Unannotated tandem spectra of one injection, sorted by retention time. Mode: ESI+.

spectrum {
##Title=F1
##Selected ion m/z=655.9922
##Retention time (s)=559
m/e | Intensity
150.9901 | 0.13
156.9694 | 0.19
173.0133 | 0.26
184.9632 | 0.12
188.9958 | 0.12
194.9504 | 0.12
231.0149 | 0.16
233.9953 | 0.11
250.9636 | 0.12
269.3211 | 0.11
270.0016 | 0.12
278.9339 | 0.17
289.0016 | 0.18
298.9987 | 0.21
307.0105 | 0.15
309.0297 | 0.50
310.0320 | 0.15
311.0250 | 0.12
323.0368 | 0.11
328.0002 | 0.11
336.8347 | 0.30
337.8362 | 0.23
338.8301 | 0.14
353.0211 | 0.12
378.9422 | 0.22
393.0210 | 0.11
400.9052 | 1.00
401.9063 | 0.20
411.0590 | 0.12
415.4733 | 0.12
651.9849 | 0.46
652.4666 | 0.20
652.9932 | 0.56
653.4977 | 0.14
653.9957 | 0.38
654.4842 | 0.28
}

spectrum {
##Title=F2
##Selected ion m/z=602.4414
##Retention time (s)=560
m/e | Intensity
117.0023 | 0.12
160.9610 | 0.09
165.9766 | 0.10
214.9438 | 0.10
223.9550 | 0.11
226.9410 | 0.17
227.0060 | 0.09
244.9431 | 0.22
257.0132 | 0.11
258.8850 | 0.09
260.8996 | 0.59
290.9310 | 0.10
296.9960 | 0.10
299.9453 | 0.09
309.9957 | 0.13
313.0193 | 0.10
316.9171 | 0.29
359.0173 | 0.10
364.8421 | 1.00
365.8447 | 0.60
398.0466 | 0.11
411.0283 | 0.19
414.0432 | 0.10
478.4507 | 0.10
494.3958 | 0.10
516.8093 | 0.10
520.9877 | 0.10
541.9935 | 0.12
548.0435 | 0.14
565.0620 | 0.10
566.0024 | 0.11
567.0070 | 0.12
582.9882 | 0.13
588.0546 | 0.16
598.9352 | 0.18
600.0790 | 0.10
}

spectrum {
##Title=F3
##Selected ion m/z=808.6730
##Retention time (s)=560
m/e | Intensity
115.0193 | 0.14
121.0042 | 0.08
159.0097 | 0.11
173.0124 | 0.40
174.9910 | 0.18
231.0091 | 0.41
232.9839 | 0.25
233.9848 | 0.09
242.9807 | 0.09
260.9952 | 0.11
270.0027 | 0.21
271.0430 | 0.08
283.0338 | 1.00
284.0350 | 0.31
289.0110 | 0.12
290.9807 | 0.10
300.9678 | 0.19
307.0113 | 0.09
309.0312 | 0.10
327.9984 | 0.09
364.8403 | 0.09
364.9956 | 0.08
365.8422 | 0.09
406.9761 | 0.08
428.9314 | 0.10
462.9824 | 0.11
530.9603 | 0.11
774.9688 | 0.07
800.4623 | 0.17
800.9606 | 0.08
801.4721 | 0.09
804.0312 | 0.07
805.0569 | 0.09
805.9507 | 0.08
806.9548 | 0.14
807.0254 | 0.09
}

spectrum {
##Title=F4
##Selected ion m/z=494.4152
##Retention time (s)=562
m/e | Intensity
98.9652 | 0.13
104.9872 | 0.25
106.9917 | 0.06
108.9763 | 0.07
112.9673 | 0.06
118.9873 | 0.11
130.9780 | 0.06
131.9830 | 0.07
132.9939 | 0.32
133.9971 | 0.16
137.9765 | 0.07
141.9635 | 0.07
142.9603 | 0.06
144.9824 | 0.06
146.9637 | 0.06
146.9982 | 0.06
156.9723 | 0.24
162.9434 | 0.13
174.9700 | 0.17
175.9743 | 0.10
176.9704 | 0.12
192.9654 | 1.00
193.9686 | 0.26
200.8198 | 0.06
238.9538 | 0.04
297.0352 | 0.14
298.0312 | 0.05
298.0436 | 0.04
310.9274 | 0.08
366.8432 | 0.07
421.0315 | 0.06
449.0255 | 0.15
477.0133 | 0.07
480.0111 | 0.06
492.1275 | 0.07
}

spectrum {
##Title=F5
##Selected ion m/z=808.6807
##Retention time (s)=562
m/e | Intensity
115.0193 | 0.11
173.0135 | 0.38
174.9906 | 0.11
220.9666 | 0.06
231.0111 | 0.15
232.0011 | 0.07
241.0083 | 0.10
242.9756 | 0.11
250.0032 | 0.11
260.9932 | 0.07
270.0051 | 0.13
271.9781 | 0.08
283.0332 | 1.00
284.0375 | 0.11
285.0372 | 0.06
289.0033 | 0.09
300.9727 | 0.07
310.9660 | 0.07
336.8292 | 0.07
404.9992 | 0.08
735.9211 | 0.06
792.9069 | 0.07
800.4664 | 0.13
802.9354 | 0.10
804.9413 | 0.08
805.0533 | 0.08
806.0380 | 0.10
806.9077 | 0.09
806.9500 | 0.06
}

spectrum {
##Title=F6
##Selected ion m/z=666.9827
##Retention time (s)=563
m/e | Intensity
115.0175 | 0.07
116.9956 | 0.12
118.0000 | 0.03
136.9851 | 0.04
173.0148 | 0.15
174.0153 | 0.03
174.9891 | 0.04
231.0095 | 0.04
232.9843 | 0.08
302.9687 | 0.04
308.7242 | 0.04
308.9862 | 0.04
309.0337 | 0.05
323.9996 | 0.04
356.9727 | 0.04
364.8443 | 0.06
504.9297 | 0.04
633.0064 | 0.04
655.4697 | 0.19
655.9785 | 0.10
656.4836 | 0.06
658.4449 | 0.04
658.9523 | 0.06
662.9681 | 0.08
663.0195 | 0.20
663.9758 | 1.00
664.4222 | 0.04
664.4780 | 0.84
664.6113 | 0.04
664.9819 | 0.54
665.4803 | 0.18
}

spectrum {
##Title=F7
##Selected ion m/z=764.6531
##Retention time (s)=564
m/e | Intensity
116.9725 | 0.10
118.9865 | 0.12
130.9601 | 0.11
132.8751 | 0.10
132.9943 | 0.10
140.9998 | 0.16
204.9900 | 0.11
205.9671 | 0.12
216.9858 | 0.10
224.9679 | 0.16
283.0345 | 1.00
284.0373 | 0.56
307.0161 | 0.24
308.0157 | 0.15
329.9712 | 0.14
330.9810 | 0.11
332.9073 | 0.11
332.9363 | 0.11
336.8386 | 0.30
352.9925 | 0.11
364.8490 | 0.14
466.9201 | 0.11
467.0146 | 0.11
474.9936 | 0.18
505.0101 | 0.10
524.9338 | 0.28
564.9925 | 0.12
714.9776 | 0.13
760.0115 | 0.16
760.1254 | 0.10
760.9386 | 0.22
760.9977 | 0.11
761.9363 | 0.11
762.0267 | 0.30
762.9157 | 0.13
763.0314 | 0.11
}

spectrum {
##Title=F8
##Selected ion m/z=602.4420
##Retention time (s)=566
m/e | Intensity
95.0131 | 0.06
98.9625 | 0.06
110.9872 | 0.08
111.0291 | 0.06
122.9465 | 0.05
124.0175 | 0.05
138.9584 | 0.05
162.9436 | 0.05
164.9564 | 0.05
191.0093 | 0.05
196.9546 | 0.09
202.9825 | 0.05
213.9396 | 0.06
235.8960 | 0.05
255.0223 | 0.06
259.8851 | 0.06
260.8995 | 0.27
296.9567 | 0.06
306.9333 | 0.05
315.9016 | 0.06
316.9135 | 0.45
317.9192 | 0.09
318.9609 | 0.05
326.9963 | 0.06
344.9212 | 0.05
364.8419 | 1.00
365.8417 | 0.27
366.8401 | 0.09
404.8494 | 0.05
411.0390 | 0.06
412.0548 | 0.06
491.0162 | 0.06
564.9672 | 0.07
587.0782 | 0.05
599.9531 | 0.10
600.8247 | 0.06
}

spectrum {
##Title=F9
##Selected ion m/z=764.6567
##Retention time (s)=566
m/e | Intensity
94.9880 | 0.13
137.0185 | 0.19
170.9988 | 0.11
182.9577 | 0.10
198.8164 | 0.10
208.9719 | 0.10
220.9787 | 0.10
237.0084 | 0.11
242.9779 | 0.10
243.9702 | 0.10
260.9306 | 0.11
280.0516 | 0.11
282.9725 | 0.10
283.0334 | 1.00
284.0347 | 0.32
288.9950 | 0.10
290.9932 | 0.09
307.0171 | 0.21
308.0271 | 0.12
348.9702 | 0.11
357.9333 | 0.10
411.0630 | 0.10
444.9326 | 0.10
511.8824 | 0.10
518.5541 | 0.10
536.9339 | 0.11
594.9921 | 0.11
679.8872 | 0.11
714.3693 | 0.10
728.0148 | 0.14
760.9466 | 0.25
761.9412 | 0.27
762.0262 | 0.30
762.4860 | 0.11
762.9470 | 0.21
763.0264 | 0.13
}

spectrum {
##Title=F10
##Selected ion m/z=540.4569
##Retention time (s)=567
m/e | Intensity
98.9639 | 0.06
100.9768 | 0.03
108.9720 | 0.03
126.9696 | 0.03
132.9922 | 0.06
150.9872 | 0.03
174.9745 | 0.06
192.9662 | 0.21
193.9664 | 0.04
210.9625 | 1.00
211.9642 | 0.20
}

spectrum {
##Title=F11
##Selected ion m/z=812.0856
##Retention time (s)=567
m/e | Intensity
115.0173 | 0.16
116.9961 | 0.08
146.9607 | 0.05
173.0130 | 0.19
174.0201 | 0.09
184.9802 | 0.05
231.0083 | 0.13
232.0071 | 0.06
232.9892 | 0.08
283.0342 | 0.67
284.0357 | 0.14
285.0351 | 0.09
289.0005 | 0.08
290.9842 | 0.06
299.0063 | 0.05
350.9297 | 0.05
364.8354 | 0.10
428.9365 | 0.05
526.9118 | 0.05
536.9251 | 0.06
561.9481 | 0.05
575.9815 | 0.04
618.9354 | 0.05
747.9569 | 0.05
800.9767 | 0.07
808.0379 | 0.33
808.1487 | 0.06
808.6597 | 0.06
808.9622 | 0.92
809.0355 | 0.35
809.4639 | 1.00
809.9621 | 0.71
810.0336 | 0.16
810.4714 | 0.19
}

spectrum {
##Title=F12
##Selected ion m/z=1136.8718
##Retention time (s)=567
m/e | Intensity
106.9983 | 0.03
109.0098 | 0.04
177.0257 | 0.03
198.9904 | 0.03
210.9620 | 0.04
227.0227 | 0.03
309.0286 | 1.00
310.0320 | 0.32
311.0332 | 0.04
316.9129 | 0.04
335.0242 | 0.04
336.8372 | 0.07
354.0265 | 0.04
364.8347 | 0.05
520.9512 | 0.03
544.9773 | 0.04
616.9356 | 0.04
618.0043 | 0.04
748.0135 | 0.03
967.9307 | 0.03
1133.8649 | 0.05
1134.8706 | 0.03
}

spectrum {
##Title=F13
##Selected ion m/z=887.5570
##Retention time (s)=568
m/e | Intensity
92.9958 | 0.10
115.0188 | 0.10
153.0085 | 0.09
173.0099 | 0.24
174.9961 | 0.11
182.9578 | 0.11
210.9631 | 0.13
232.9249 | 0.33
232.9872 | 0.10
239.0076 | 0.09
240.9595 | 0.11
242.9764 | 0.18
364.8413 | 0.72
365.8458 | 0.34
431.8818 | 0.11
489.9295 | 0.09
544.0466 | 0.10
544.9802 | 1.00
545.9788 | 0.47
570.8968 | 0.11
574.9653 | 0.15
575.9705 | 0.14
645.9504 | 0.11
647.3098 | 0.10
808.9689 | 0.14
850.0454 | 0.10
879.9262 | 0.10
882.9158 | 0.11
882.9829 | 0.43
883.4842 | 0.59
883.9735 | 0.29
884.4781 | 0.10
884.9027 | 0.12
884.9688 | 0.25
885.4620 | 0.27
885.9611 | 0.67
}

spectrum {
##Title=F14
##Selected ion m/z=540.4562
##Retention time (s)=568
m/e | Intensity
98.9648 | 0.07
112.0263 | 0.05
112.9664 | 0.04
124.9557 | 0.07
128.9519 | 0.05
132.8772 | 0.03
132.9927 | 0.13
146.9994 | 0.08
164.9980 | 0.06
174.9695 | 0.06
175.9716 | 0.06
184.9743 | 0.04
192.9671 | 0.22
193.9644 | 0.04
194.9779 | 0.15
195.9858 | 0.04
207.9767 | 0.04
210.9623 | 1.00
211.9664 | 0.15
220.9808 | 0.04
222.9867 | 0.04
226.9481 | 0.04
232.9845 | 0.04
238.9719 | 0.04
270.0690 | 0.04
282.9576 | 0.04
299.0067 | 0.05
310.9170 | 0.04
355.8953 | 0.04
373.9266 | 0.04
426.9816 | 0.04
494.0871 | 0.04
496.9139 | 0.04
508.0329 | 0.04
538.0085 | 0.04
538.8801 | 0.04
}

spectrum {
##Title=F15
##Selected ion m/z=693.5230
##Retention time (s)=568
m/e | Intensity
115.0175 | 0.87
116.9909 | 0.51
150.9894 | 0.40
166.9717 | 0.43
173.0134 | 0.82
200.9799 | 0.38
232.9875 | 0.76
255.0232 | 1.00
260.8934 | 0.81
278.9384 | 0.53
336.8363 | 0.44
350.9258 | 0.54
352.7825 | 0.49
359.9295 | 0.46
364.8344 | 0.59
376.9276 | 0.46
380.8048 | 0.51
398.0541 | 0.40
548.8725 | 0.40
621.2802 | 0.43
628.9637 | 0.41
635.8638 | 0.40
646.9821 | 0.38
664.4829 | 0.40
684.4612 | 0.78
684.9677 | 0.66
686.2097 | 0.38
686.4824 | 0.59
688.9694 | 0.46
689.9669 | 0.78
690.0742 | 0.72
690.9474 | 0.57
691.8873 | 0.43
691.9604 | 0.43
}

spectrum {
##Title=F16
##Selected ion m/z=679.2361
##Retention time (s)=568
m/e | Intensity
144.9852 | 0.03
336.8320 | 0.55
337.8366 | 0.10
364.8415 | 1.00
365.8440 | 0.25
366.8481 | 0.06
378.9387 | 0.04
674.9730 | 0.03
675.9675 | 0.03
676.9474 | 0.05
677.0093 | 0.04
}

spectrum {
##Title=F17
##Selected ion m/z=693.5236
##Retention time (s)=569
m/e | Intensity
101.0173 | 0.16
115.0185 | 0.28
116.9965 | 0.35
141.9804 | 0.18
173.0129 | 1.00
174.9888 | 0.20
190.9544 | 0.20
231.0024 | 0.28
232.9830 | 0.22
255.0262 | 0.29
281.0190 | 0.17
289.0025 | 0.18
290.9738 | 0.24
297.9933 | 0.24
309.0323 | 0.16
320.9446 | 0.21
348.9172 | 0.18
348.9741 | 0.20
350.9323 | 0.18
352.7950 | 0.18
380.8005 | 0.35
394.9256 | 0.22
410.0203 | 0.18
676.9242 | 0.19
684.4662 | 0.59
684.9682 | 0.63
685.4672 | 0.30
687.4444 | 0.25
689.9396 | 0.23
689.9797 | 0.50
690.9604 | 0.51
691.4623 | 0.17
691.9557 | 0.45
691.9742 | 0.44
}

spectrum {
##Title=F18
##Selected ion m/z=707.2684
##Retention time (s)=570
m/e | Intensity
283.0347 | 0.05
364.8410 | 1.00
365.8423 | 0.20
644.9301 | 0.04
704.0624 | 0.03
}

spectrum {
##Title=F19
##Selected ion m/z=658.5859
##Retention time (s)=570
m/e | Intensity
97.0189 | 0.08
106.9984 | 0.12
136.9848 | 0.13
146.9944 | 0.06
152.9372 | 0.08
162.9773 | 0.08
176.9754 | 0.07
209.9989 | 0.07
246.9313 | 0.07
271.0427 | 0.08
283.0442 | 0.08
290.9274 | 0.07
301.9654 | 0.09
309.0279 | 1.00
310.0294 | 0.22
336.9689 | 0.07
353.0026 | 0.07
364.8372 | 0.12
369.0079 | 0.07
374.8989 | 0.08
374.9566 | 0.08
385.9692 | 0.09
402.9161 | 0.16
403.9236 | 0.10
458.9892 | 0.07
472.4790 | 0.07
502.9964 | 0.08
578.4239 | 0.08
618.9868 | 0.08
641.0533 | 0.11
642.0430 | 0.07
655.4809 | 0.07
655.9595 | 0.10
656.0186 | 0.07
656.9392 | 0.18
656.9973 | 0.09
}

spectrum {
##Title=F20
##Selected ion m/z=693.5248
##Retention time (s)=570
m/e | Intensity
114.9844 | 0.21
115.0169 | 0.56
116.9964 | 0.54
138.9633 | 0.23
159.0104 | 0.23
173.0140 | 1.00
174.9909 | 0.32
231.0074 | 0.39
232.9826 | 0.26
255.0248 | 0.16
309.0301 | 0.65
311.9698 | 0.16
338.9822 | 0.17
348.9207 | 0.19
367.9706 | 0.16
370.9407 | 0.29
379.9453 | 0.17
380.8042 | 0.16
394.9252 | 0.17
542.9441 | 0.24
657.0138 | 0.16
684.4703 | 0.67
684.9745 | 0.61
685.4766 | 0.20
688.9617 | 0.17
689.9785 | 0.29
690.9692 | 0.35
691.9053 | 0.16
691.9603 | 0.68
}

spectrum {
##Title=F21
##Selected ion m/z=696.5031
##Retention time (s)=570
m/e | Intensity
115.0169 | 0.25
116.9961 | 0.07
117.9963 | 0.06
173.0145 | 0.18
231.0109 | 0.04
232.9858 | 0.07
271.9795 | 0.05
281.0241 | 0.07
282.0247 | 0.04
289.0086 | 0.05
291.0081 | 0.05
295.0198 | 0.04
336.8268 | 0.04
352.7916 | 0.05
364.8454 | 0.04
376.9278 | 0.04
380.7938 | 0.06
389.9450 | 0.04
428.9371 | 0.04
484.9542 | 0.04
661.0596 | 0.04
684.4632 | 0.07
684.9717 | 0.16
685.4633 | 0.07
686.4778 | 0.04
686.9351 | 0.04
688.6268 | 0.04
692.4655 | 0.04
692.9744 | 1.00
693.4748 | 0.97
693.9766 | 0.52
694.4774 | 0.27
694.9699 | 0.13
}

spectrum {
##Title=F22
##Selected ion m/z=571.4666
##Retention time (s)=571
m/e | Intensity
91.9829 | 0.05
98.9646 | 0.05
104.9862 | 0.05
106.9987 | 0.05
109.0143 | 0.07
117.9824 | 0.05
120.9670 | 0.08
121.0037 | 0.06
122.9422 | 0.06
132.9921 | 0.05
144.9823 | 0.05
148.9398 | 0.08
154.9543 | 0.07
174.9667 | 0.04
194.9768 | 0.05
208.9808 | 0.04
228.0240 | 0.05
248.9405 | 0.05
254.9640 | 0.05
260.8974 | 0.19
260.9405 | 0.05
283.0397 | 0.05
304.9602 | 0.05
314.9772 | 0.04
316.9449 | 0.05
318.8938 | 0.06
336.8312 | 0.17
364.8433 | 0.13
365.8448 | 0.05
366.9077 | 0.05
370.9232 | 0.05
391.0382 | 0.05
411.0295 | 1.00
412.0331 | 0.27
413.0299 | 0.14
568.9923 | 0.06
}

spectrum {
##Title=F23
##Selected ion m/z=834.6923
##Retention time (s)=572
m/e | Intensity
109.0101 | 0.11
125.0356 | 0.08
136.9907 | 0.08
155.0062 | 0.08
157.0144 | 0.08
168.9599 | 0.08
182.9552 | 0.08
188.9724 | 0.08
202.9997 | 0.10
229.0094 | 0.08
246.9588 | 0.09
258.0305 | 0.08
285.0258 | 0.09
307.9939 | 0.08
309.0278 | 1.00
310.0303 | 0.43
311.0409 | 0.29
336.8284 | 0.12
337.9987 | 0.08
364.8375 | 0.29
441.0006 | 0.09
443.4901 | 0.08
454.8705 | 0.08
472.8682 | 0.08
591.0485 | 0.08
601.6721 | 0.08
650.9226 | 0.08
668.0451 | 0.11
694.8624 | 0.08
830.9130 | 0.08
831.4335 | 0.12
831.9160 | 0.13
832.0182 | 0.15
832.9403 | 0.08
832.9628 | 0.09
832.9811 | 0.15
}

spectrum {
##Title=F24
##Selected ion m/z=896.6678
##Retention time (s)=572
m/e | Intensity
115.0166 | 0.81
116.9949 | 0.42
132.9825 | 0.30
140.0454 | 0.32
152.9695 | 0.26
156.9920 | 0.40
173.0149 | 0.68
174.9982 | 0.26
183.0601 | 0.27
202.9997 | 0.29
213.9834 | 0.33
214.9672 | 0.29
224.9613 | 0.29
231.0121 | 0.42
232.9866 | 0.26
236.9597 | 0.27
283.0389 | 1.00
284.0399 | 0.57
307.0093 | 0.46
309.0288 | 0.34
348.9817 | 0.31
353.0317 | 0.42
365.8383 | 0.47
514.9586 | 0.32
539.9794 | 0.35
555.0000 | 0.29
556.9758 | 0.27
620.9427 | 0.32
660.9011 | 0.33
726.9500 | 0.29
809.9427 | 0.30
892.9300 | 0.54
892.9960 | 0.49
893.9838 | 0.86
894.8843 | 0.63
894.9505 | 0.33
}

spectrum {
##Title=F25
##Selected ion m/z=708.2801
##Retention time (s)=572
m/e | Intensity
364.8416 | 1.00
365.8446 | 0.28
366.8449 | 0.05
}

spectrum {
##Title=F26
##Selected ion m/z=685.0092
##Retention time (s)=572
m/e | Intensity
114.9808 | 0.35
115.0176 | 0.39
139.0384 | 0.23
150.9899 | 0.24
173.0156 | 0.71
174.0181 | 0.26
231.0072 | 0.59
232.8857 | 0.27
232.9818 | 0.29
244.9652 | 0.24
292.2991 | 0.25
300.9724 | 0.57
323.0243 | 0.35
327.9937 | 0.39
336.8290 | 0.43
336.9659 | 0.28
337.8367 | 0.29
338.8416 | 0.52
344.9768 | 0.29
347.0027 | 0.24
364.8410 | 1.00
365.8502 | 0.43
402.9268 | 0.25
428.9199 | 0.45
645.9415 | 0.24
670.6449 | 0.32
676.9514 | 0.24
677.6057 | 0.24
680.9614 | 0.33
681.0013 | 0.36
681.9370 | 0.24
682.0042 | 0.56
682.2944 | 0.36
682.5037 | 0.25
682.6197 | 0.67
682.9443 | 0.61
}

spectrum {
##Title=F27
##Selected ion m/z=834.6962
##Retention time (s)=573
m/e | Intensity
95.0095 | 0.07
104.9867 | 0.06
121.0030 | 0.15
132.9758 | 0.06
135.0070 | 0.06
151.0265 | 0.07
179.0307 | 0.06
184.9906 | 0.06
206.9920 | 0.06
208.9667 | 0.06
213.9779 | 0.07
238.0535 | 0.06
260.8991 | 0.06
286.9554 | 0.06
294.9894 | 0.06
309.0289 | 1.00
310.0335 | 0.09
311.0457 | 0.14
312.0474 | 0.06
346.9988 | 0.06
350.9371 | 0.06
364.8396 | 0.07
447.0384 | 0.06
488.9367 | 0.06
520.9949 | 0.08
544.9084 | 0.06
576.4098 | 0.06
668.0490 | 0.10
669.0430 | 0.09
753.7220 | 0.06
773.9340 | 0.06
830.4608 | 0.07
830.9300 | 0.14
831.9429 | 0.08
832.9227 | 0.12
832.9703 | 0.08
}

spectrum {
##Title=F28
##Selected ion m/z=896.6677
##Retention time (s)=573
m/e | Intensity
115.0178 | 0.33
116.9970 | 0.49
121.0065 | 0.18
173.0150 | 1.00
174.0140 | 0.24
174.9932 | 0.19
184.9829 | 0.17
191.9549 | 0.18
216.9779 | 0.32
230.9796 | 0.18
231.0071 | 0.65
232.9839 | 0.31
233.9958 | 0.18
283.0325 | 0.42
284.0343 | 0.22
285.0339 | 0.18
290.9721 | 0.23
307.0138 | 0.29
309.0424 | 0.17
316.9559 | 0.18
336.8292 | 0.21
364.8447 | 0.24
365.8452 | 0.19
432.8827 | 0.19
528.8930 | 0.22
556.9680 | 0.32
573.9647 | 0.18
621.9246 | 0.17
891.9758 | 0.45
892.4910 | 0.19
892.9583 | 0.27
893.9332 | 0.42
894.0110 | 0.43
894.0615 | 0.23
894.8878 | 0.23
894.9468 | 0.51
}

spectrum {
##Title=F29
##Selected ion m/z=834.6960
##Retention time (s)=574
m/e | Intensity
114.9836 | 0.06
116.9942 | 0.06
128.9508 | 0.06
135.0075 | 0.06
148.8418 | 0.07
158.9861 | 0.06
174.9912 | 0.07
218.9992 | 0.06
232.9308 | 0.06
301.1422 | 0.06
307.0219 | 0.08
309.0307 | 1.00
310.0334 | 0.37
311.0410 | 0.14
312.0488 | 0.14
328.0021 | 0.07
336.8313 | 0.11
337.3137 | 0.08
339.0167 | 0.07
356.9810 | 0.07
364.8462 | 0.10
454.9701 | 0.07
534.9403 | 0.07
537.8538 | 0.06
551.0510 | 0.08
590.8870 | 0.06
594.9520 | 0.07
619.8913 | 0.07
708.4155 | 0.07
760.9930 | 0.07
798.9485 | 0.08
830.9453 | 0.18
831.4446 | 0.11
831.9415 | 0.21
832.0069 | 0.09
832.9335 | 0.14
}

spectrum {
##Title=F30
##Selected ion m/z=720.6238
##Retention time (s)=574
m/e | Intensity
135.0144 | 0.07
144.9495 | 0.06
162.9801 | 0.07
173.0128 | 0.09
174.9969 | 0.08
182.9642 | 0.11
194.9472 | 0.06
260.8968 | 0.06
271.9872 | 0.08
283.0349 | 1.00
284.0382 | 0.18
289.0283 | 0.07
291.9909 | 0.07
307.0137 | 0.21
308.0179 | 0.10
309.0305 | 0.15
380.8060 | 0.18
411.0332 | 0.10
416.0242 | 0.06
500.9772 | 0.07
534.9679 | 0.07
654.8943 | 0.07
682.6092 | 0.07
684.4693 | 0.07
686.9252 | 0.10
715.9434 | 0.06
716.9482 | 0.13
717.4286 | 0.09
717.4730 | 0.07
717.5215 | 0.08
717.6492 | 0.08
717.9653 | 0.09
718.0354 | 0.30
718.9512 | 0.25
719.0421 | 0.26
}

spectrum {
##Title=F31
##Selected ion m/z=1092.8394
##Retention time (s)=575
m/e | Intensity
93.0316 | 0.04
95.0478 | 0.04
99.0047 | 0.03
107.0431 | 0.06
121.0488 | 0.04
149.0000 | 0.05
161.0691 | 0.03
167.0160 | 0.04
213.0621 | 0.04
244.9303 | 0.04
247.1397 | 0.03
253.1169 | 0.03
305.0941 | 0.05
307.1433 | 0.04
309.1543 | 1.00
310.1581 | 0.31
311.1578 | 0.07
337.1603 | 0.04
364.9859 | 0.05
403.0759 | 0.04
412.1939 | 0.04
431.1277 | 0.04
515.1175 | 0.04
573.2253 | 0.04
674.2457 | 0.04
786.3898 | 0.04
804.3677 | 0.04
882.3182 | 0.05
911.3226 | 0.04
939.3416 | 0.04
944.3378 | 0.04
1004.6570 | 0.04
1020.3873 | 0.04
1063.2108 | 0.04
1089.3312 | 0.10
1090.3470 | 0.05
}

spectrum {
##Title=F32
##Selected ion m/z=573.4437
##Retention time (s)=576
m/e | Intensity
95.0840 | 0.07
101.0628 | 0.05
110.1005 | 0.04
122.0751 | 0.04
141.0801 | 0.04
145.1025 | 0.05
146.0971 | 0.05
151.0760 | 0.04
153.0827 | 0.05
173.1297 | 0.04
195.1395 | 0.04
197.1107 | 0.04
233.0871 | 0.04
235.0520 | 0.04
243.1152 | 0.04
244.1734 | 0.05
261.1112 | 0.12
261.1462 | 0.08
262.1092 | 0.04
262.1413 | 0.04
262.1639 | 0.05
268.1595 | 0.04
273.1770 | 0.04
283.1507 | 0.05
283.2595 | 0.06
309.2809 | 0.04
337.1024 | 0.35
338.1076 | 0.08
363.1761 | 0.04
365.1410 | 0.23
366.1384 | 0.07
366.1717 | 0.06
397.3624 | 0.05
520.4366 | 0.05
571.4258 | 0.04
573.4492 | 1.00
}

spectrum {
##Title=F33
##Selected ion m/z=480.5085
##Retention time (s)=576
m/e | Intensity
112.0880 | 0.06
119.0821 | 0.08
141.1166 | 0.11
177.0917 | 0.06
225.0532 | 0.07
233.0871 | 0.06
256.2634 | 0.12
265.2374 | 0.06
279.1570 | 0.05
283.1712 | 0.05
283.2611 | 0.06
285.2724 | 0.07
308.0852 | 0.06
337.1100 | 0.07
400.7820 | 0.07
435.3631 | 0.04
465.3744 | 0.06
478.5058 | 0.06
480.5128 | 1.00
}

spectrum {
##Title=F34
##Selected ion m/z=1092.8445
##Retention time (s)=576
m/e | Intensity
121.1017 | 0.06
151.1089 | 0.03
151.1407 | 0.03
227.1818 | 0.03
309.2779 | 1.00
310.2799 | 0.33
315.1217 | 0.04
323.2830 | 0.03
335.2975 | 0.04
757.4387 | 0.03
1090.8038 | 0.04
1092.8531 | 0.50
}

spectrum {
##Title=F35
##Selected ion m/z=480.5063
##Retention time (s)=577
m/e | Intensity
83.9553 | 0.06
102.0927 | 0.07
112.0869 | 0.11
116.1004 | 0.08
141.1151 | 0.12
144.1379 | 0.06
167.0829 | 0.06
177.1207 | 0.06
195.1199 | 0.07
228.2287 | 0.11
237.2210 | 0.06
243.9434 | 0.06
245.1093 | 0.06
256.2629 | 0.09
267.0016 | 0.06
267.1640 | 0.10
282.0476 | 0.07
283.1706 | 0.06
329.3029 | 0.06
337.1055 | 0.06
338.1173 | 0.06
379.1820 | 0.07
408.0584 | 0.07
413.2655 | 0.05
415.2101 | 0.07
435.3591 | 0.06
436.8633 | 0.06
441.2917 | 0.06
464.4027 | 0.06
478.3142 | 0.07
480.5134 | 1.00
}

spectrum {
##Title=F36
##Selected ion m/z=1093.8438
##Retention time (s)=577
m/e | Intensity
121.1016 | 0.05
281.2469 | 0.05
309.2774 | 1.00
310.2811 | 0.33
311.2863 | 0.05
353.2946 | 0.04
1090.8009 | 0.06
1093.8502 | 0.34
}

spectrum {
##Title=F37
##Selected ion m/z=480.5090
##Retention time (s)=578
m/e | Intensity
98.0715 | 0.03
102.0902 | 0.03
112.0843 | 0.03
133.9942 | 0.04
141.1100 | 0.15
144.1396 | 0.03
166.1275 | 0.03
179.1259 | 0.03
203.1396 | 0.03
221.1382 | 0.04
244.2529 | 0.03
251.1302 | 0.04
256.2593 | 0.05
274.1557 | 0.04
283.1894 | 0.03
284.2929 | 0.03
299.1187 | 0.03
299.3009 | 0.03
308.8571 | 0.02
309.1384 | 0.03
337.1071 | 0.07
339.1438 | 0.03
339.2464 | 0.03
362.9243 | 0.03
377.3861 | 0.04
435.3578 | 0.02
445.3670 | 0.03
460.2711 | 0.03
463.4100 | 0.05
465.3651 | 0.03
466.3768 | 0.03
477.2756 | 0.03
478.3250 | 0.04
480.5112 | 1.00
}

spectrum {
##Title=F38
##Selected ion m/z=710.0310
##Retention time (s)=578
m/e | Intensity
309.2760 | 0.12
365.1339 | 1.00
366.1369 | 0.27
367.1389 | 0.06
707.5748 | 0.04
710.0317 | 0.08
}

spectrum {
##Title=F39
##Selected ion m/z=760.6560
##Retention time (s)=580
m/e | Intensity
109.1330 | 0.09
122.1397 | 0.08
125.1355 | 0.09
150.1483 | 0.07
175.1890 | 0.07
191.8590 | 0.08
227.1960 | 0.11
231.2719 | 0.09
240.7724 | 0.09
241.2771 | 0.07
269.8090 | 0.14
273.2724 | 0.07
283.3502 | 1.00
284.3561 | 0.14
301.3295 | 0.09
309.3735 | 0.52
338.2125 | 0.21
365.2498 | 0.17
405.4552 | 0.10
411.4228 | 0.08
459.1428 | 0.07
463.4862 | 0.09
466.5135 | 0.08
515.0115 | 0.07
522.5660 | 0.07
590.3035 | 0.07
593.6497 | 0.11
596.6736 | 0.08
629.1666 | 0.08
704.6796 | 0.08
727.8329 | 0.09
743.8308 | 0.07
757.8163 | 0.11
758.7371 | 0.08
758.7978 | 0.25
}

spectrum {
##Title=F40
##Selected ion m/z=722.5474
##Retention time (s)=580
m/e | Intensity
173.2043 | 0.15
175.1844 | 0.08
262.2857 | 0.06
283.3524 | 1.00
284.3545 | 0.32
307.3593 | 0.13
337.2100 | 0.12
363.3824 | 0.07
365.2477 | 0.08
375.3320 | 0.10
381.2279 | 0.33
382.2273 | 0.10
482.1811 | 0.06
563.5471 | 0.07
714.2690 | 0.07
714.7772 | 0.06
715.0825 | 0.08
718.7697 | 0.11
718.8581 | 0.08
719.7455 | 0.20
719.8557 | 0.14
720.1056 | 0.19
720.2210 | 0.07
720.4526 | 0.08
720.7636 | 0.18
720.8632 | 0.80
722.5540 | 0.24
}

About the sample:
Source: Homo sapiens
MS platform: maXis
Study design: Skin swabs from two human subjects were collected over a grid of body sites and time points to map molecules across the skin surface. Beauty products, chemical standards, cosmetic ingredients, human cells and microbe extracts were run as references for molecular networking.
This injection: material: skin swab
Project: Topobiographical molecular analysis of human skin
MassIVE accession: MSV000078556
